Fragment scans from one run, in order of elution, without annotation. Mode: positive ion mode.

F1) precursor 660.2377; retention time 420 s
>33% | 133.0859 / 487.1217 / 554.1646 / 579.1593
8-33% | 177.1118 / 197.0744 / 198.0586 / 350.1164 / 580.1569 / 597.1712

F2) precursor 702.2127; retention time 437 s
>33% | 91.0577 / 167.0551 / 223.0634 / 285.0089 / 299.0614 / 355.0696 / 359.0279
8-33% | 73.0473 / 225.0422 / 356.0696

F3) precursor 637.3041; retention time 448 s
>33% | 337.0237 / 393.0865 / 525.1785 / 581.2425
8-33% | 57.0706 / 147.1165 / 239.0473 / 469.1169 / 526.1843 / 582.2458

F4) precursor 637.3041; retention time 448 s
>33% | 337.0238 / 393.0850 / 525.1800 / 581.2416
8-33% | 57.0705 / 147.1170 / 469.1174 / 526.1830 / 582.2475
<8% | 184.0900

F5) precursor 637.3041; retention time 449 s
>33% | 337.0229 / 393.0847 / 469.1169 / 525.1790 / 581.2422
8-33% | 57.0706 / 147.1166 / 239.0463 / 526.1830 / 582.2441

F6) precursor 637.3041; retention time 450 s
>33% | 337.0226 / 393.0861 / 525.1797 / 581.2417
8-33% | 57.0706 / 147.1165 / 239.0461 / 469.1201 / 526.1829 / 582.2454

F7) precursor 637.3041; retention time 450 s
>33% | 337.0231 / 393.0862 / 525.1796 / 581.2414
8-33% | 57.0706 / 147.1166 / 239.0466 / 469.1170 / 526.1845 / 582.2446

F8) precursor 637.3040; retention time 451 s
>33% | 337.0229 / 393.0855 / 525.1790 / 581.2415
8-33% | 57.0706 / 147.1167 / 239.0461 / 469.1148 / 526.1841 / 582.2460

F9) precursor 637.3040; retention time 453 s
>33% | 337.0224 / 393.0854 / 525.1792 / 581.2417
8-33% | 57.0706 / 83.0498 / 147.1169 / 469.1158 / 526.1818 / 582.2438

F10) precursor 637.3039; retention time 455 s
>33% | 69.0341 / 337.0229 / 393.0852 / 525.1793 / 581.2419
8-33% | 57.0706 / 147.1167 / 155.0698 / 469.1162 / 582.2463

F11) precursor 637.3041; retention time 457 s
>33% | 337.0231 / 393.0856 / 525.1796 / 581.2419
8-33% | 57.0706 / 147.1166 / 239.0482 / 469.1184 / 526.1838 / 582.2494

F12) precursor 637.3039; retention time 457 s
>33% | 337.0237 / 393.0863 / 525.1797 / 581.2423
8-33% | 57.0707 / 147.1168 / 239.0466 / 469.1162 / 526.1824 / 582.2462

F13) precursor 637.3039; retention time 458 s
>33% | 337.0235 / 393.0858 / 525.1794 / 581.2427
8-33% | 57.0706 / 147.1167 / 239.0462 / 469.1169 / 526.1812 / 582.2472

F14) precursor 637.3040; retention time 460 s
>33% | 337.0244 / 393.0839 / 525.1783 / 581.2415
8-33% | 57.0706 / 91.0581 / 147.1162 / 469.1180 / 526.1818 / 582.2437

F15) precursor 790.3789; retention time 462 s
>33% | 184.0731
8-33% | 105.0701 / 121.0648 / 185.0766
<8% | 86.0968 / 186.0776

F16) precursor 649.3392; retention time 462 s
>33% | 487.2875 / 649.3389
8-33% | 184.0734
<8% | 81.0702 / 93.0701 / 109.1011 / 121.1010 / 123.1168 / 133.1013 / 488.2900

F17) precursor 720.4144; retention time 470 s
>33% | 81.0703 / 95.0857 / 109.1015 / 121.1011 / 287.2363
8-33% | 67.0548 / 91.0393 / 107.0857 / 135.1168 / 175.1482

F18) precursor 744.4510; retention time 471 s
>33% | 89.0601 / 91.0579 / 105.0701 / 121.0648 / 133.0858 / 299.0612
8-33% | 167.0553 / 239.0947 / 308.2947 / 359.0297

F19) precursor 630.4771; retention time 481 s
>33% | 73.0474 / 89.0601 / 91.0578 / 133.0856 / 223.0635 / 285.0090 / 287.0065 / 299.0609 / 355.0692 / 357.0670

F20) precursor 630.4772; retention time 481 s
>33% | 73.0474 / 89.0601 / 91.0578 / 223.0633 / 285.0090 / 287.0069 / 299.0608 / 355.0697 / 356.0710 / 357.0674

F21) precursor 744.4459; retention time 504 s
>33% | 456.2852
8-33% | 186.1057 / 250.2273 / 266.2224 / 320.1601 / 457.2883
<8% | 81.0704 / 91.0578 / 294.2161 / 299.0612

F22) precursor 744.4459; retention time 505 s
>33% | 456.2852
8-33% | 186.1057 / 250.2277 / 266.2219 / 320.1600 / 457.2881
<8% | 81.0705 / 114.1030 / 294.2173 / 348.1749

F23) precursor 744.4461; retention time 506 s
>33% | 456.2852
8-33% | 186.1056 / 250.2274 / 266.2221 / 320.1599 / 457.2887
<8% | 81.0706 / 114.1026 / 294.2176

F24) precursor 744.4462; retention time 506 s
>33% | 456.2852
8-33% | 186.1057 / 250.2272 / 266.2226 / 320.1604 / 457.2855
<8% | 81.0702 / 91.0576 / 294.2175 / 348.1764

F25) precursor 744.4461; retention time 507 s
>33% | 186.1058 / 456.2849
8-33% | 81.0704 / 250.2276 / 266.2225 / 299.0611 / 320.1589 / 457.2886
<8% | 95.0858 / 294.2165

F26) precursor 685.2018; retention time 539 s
>33% | 73.0474 / 91.0577 / 167.0551 / 239.0944 / 359.0276 / 360.0285
8-33% | 225.0428 / 285.0093 / 299.0616 / 355.0689

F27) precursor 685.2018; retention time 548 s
>33% | 73.0474 / 91.0577 / 239.0945 / 359.0278 / 360.0281
8-33% | 167.0552 / 225.0422 / 285.0091 / 299.0616 / 355.0691

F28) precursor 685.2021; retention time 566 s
>33% | 91.0577 / 167.0553 / 239.0946 / 359.0277 / 360.0284
8-33% | 73.0474 / 225.0425 / 285.0090 / 299.0613 / 355.0687

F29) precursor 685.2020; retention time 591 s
>33% | 91.0578 / 167.0553 / 239.0946 / 359.0280 / 360.0284
8-33% | 73.0473 / 225.0427 / 285.0088 / 355.0696 / 361.0257

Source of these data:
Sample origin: Microcystis aeruginosa
Acquired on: Orbitrap Fusion
Method: Orbitrap Fusion
Strain: PCC9806
Title: Microcystis cobalamin chemotyping
